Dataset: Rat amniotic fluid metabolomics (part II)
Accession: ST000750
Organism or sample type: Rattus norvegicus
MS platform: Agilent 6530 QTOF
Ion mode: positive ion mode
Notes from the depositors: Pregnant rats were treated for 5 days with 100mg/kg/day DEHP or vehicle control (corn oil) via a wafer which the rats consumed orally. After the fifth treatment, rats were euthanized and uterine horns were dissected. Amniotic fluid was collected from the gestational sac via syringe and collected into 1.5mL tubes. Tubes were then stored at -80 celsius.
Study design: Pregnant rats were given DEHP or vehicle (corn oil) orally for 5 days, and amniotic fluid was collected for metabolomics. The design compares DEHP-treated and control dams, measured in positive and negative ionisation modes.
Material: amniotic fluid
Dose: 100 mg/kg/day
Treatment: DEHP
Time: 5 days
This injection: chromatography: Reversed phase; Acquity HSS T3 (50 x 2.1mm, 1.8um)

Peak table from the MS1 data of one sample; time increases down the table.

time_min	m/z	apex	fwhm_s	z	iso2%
24.65	423.296	3.2e3	5	-	-
24.65	128.980	2.3e3	11	-	-
24.66	407.251	3.5e3	6	2	-
24.66	415.774	2.8e3	9	-	-
24.67	813.513	2.2e3	3	2	-
24.67	821.544	1.9e3	4	-	-
24.68	754.044	8.0e3	4	1	14
24.68	836.499	6.8e3	5	1	-
24.68	754.557	6.1e3	3	1	-
24.68	819.541	5.6e3	3	-	-
24.68	762.529	5.6e3	4	2	-
24.68	591.264	5.0e3	5	1	-
24.68	787.541	4.2e3	5	2	-
24.68	817.527	3.4e3	5	-	-
24.68	577.285	2.9e3	7	1	-
24.68	886.514	2.7e3	7	-	-
24.68	910.489	2.6e3	8	-	-
24.68	783.543	2.5e3	3	-	-
24.68	782.059	2.3e3	8	-	-
24.68	783.032	2.2e3	4	1	-
24.68	876.506	2.1e3	5	-	-
24.69	395.749	9.2e3	6	2	-
24.69	396.748	5.1e3	5	2	-
24.69	451.742	5.0e3	6	2	-
24.69	826.518	4.6e3	4	-	-
24.69	764.548	4.0e3	6	1	-
24.69	354.195	3.4e3	5	1	38
24.69	438.743	3.2e3	6	2	-
24.69	828.485	2.7e3	5	-	-
24.69	416.268	2.2e3	13	2	-
24.69	826.505	3.7e3	5	-	-
24.69	446.729	2.2e3	6	-	-
24.70	616.141	5.4e3	4	-	-
24.70	617.137	3.9e3	4	1	21
24.70	388.758	2.2e3	7	-	-
24.71	615.141	7.9e3	4	-	-
24.71	610.184	6.5e3	5	-	-
24.71	794.567	5.0e3	8	1	-
24.71	611.183	4.5e3	4	-	-
24.71	612.183	3.3e3	4	-	-
24.72	214.983	2.2e3	10	-	-
24.72	295.195	2.0e3	20	-	-
24.72	874.540	1.9e3	10	-	-
24.73	127.957	7.9e3	11	-	-
24.73	561.440	1.8e3	6	-	-
24.74	815.563	7.4e3	4	-	-
24.74	167.067	4.7e3	4	-	-
24.74	415.769	3.7e3	11	-	-
24.74	360.325	2.2e3	5	-	-
24.74	561.446	1.8e3	3	-	-
24.74	772.531	7.5e3	3	-	-
24.74	127.981	5.8e3	10	-	-
24.74	773.544	4.6e3	6	-	-
24.74	146.958	2.9e3	55	-	-
24.74	161.971	2.2e3	8	-	-
24.74	142.033	1.9e3	5	-	-
24.75	853.719	2.6e3	4	-	-
24.76	403.771	9.4e3	5	2	-
24.76	816.550	3.2e3	3	-	-
24.76	158.998	2.1e3	9	-	-
24.76	858.556	2.1e3	14	-	-
24.76	309.206	1.9e3	6	-	-
24.77	769.581	7.4e3	6	1	-
24.77	740.530	3.0e3	4	-	-
24.77	398.286	2.8e3	4	-	-
24.77	128.980	2.1e3	18	-	-
24.77	795.058	1.9e3	5	-	-
24.78	766.570	6.9e3	9	1	-
24.78	718.540	4.3e3	3	1	-
24.78	770.052	4.2e3	5	1	-
24.79	378.749	4.0e3	4	2	-
24.79	744.591	2.7e3	9	1	-
24.79	775.046	2.0e3	4	1	-
24.79	843.528	3.4e3	8	-	-
24.79	818.568	2.1e3	5	-	-
24.80	408.756	6.4e3	6	2	-
24.80	421.266	2.5e3	5	2	-
24.80	853.517	2.4e3	7	-	-
24.80	781.211	1.9e3	3	-	-
24.80	321.213	1.8e3	3	-	-
24.81	339.184	8.6e3	6	1	39
24.81	464.748	7.4e3	6	2	-
24.81	451.748	6.1e3	6	2	-
24.81	401.767	3.9e3	6	-	-
24.81	409.755	3.3e3	7	2	-
24.81	845.035	2.7e3	5	-	-
24.81	407.758	2.6e3	9	2	-
24.81	836.515	2.6e3	6	1	-
24.81	548.355	2.3e3	6	3	-
24.81	848.530	2.0e3	9	-	-
24.81	780.886	1.9e3	3	-	-
24.81	782.060	1.9e3	5	-	-
24.81	831.539	1.8e3	5	2	-
24.82	788.542	8.5e3	5	2	-
24.82	813.549	7.2e3	4	2	-
24.82	854.490	3.4e3	7	-	-
24.82	391.778	3.2e3	6	2	-
24.82	459.735	2.8e3	8	2	-
24.82	809.041	2.6e3	5	1	30
24.82	853.507	2.5e3	5	-	-
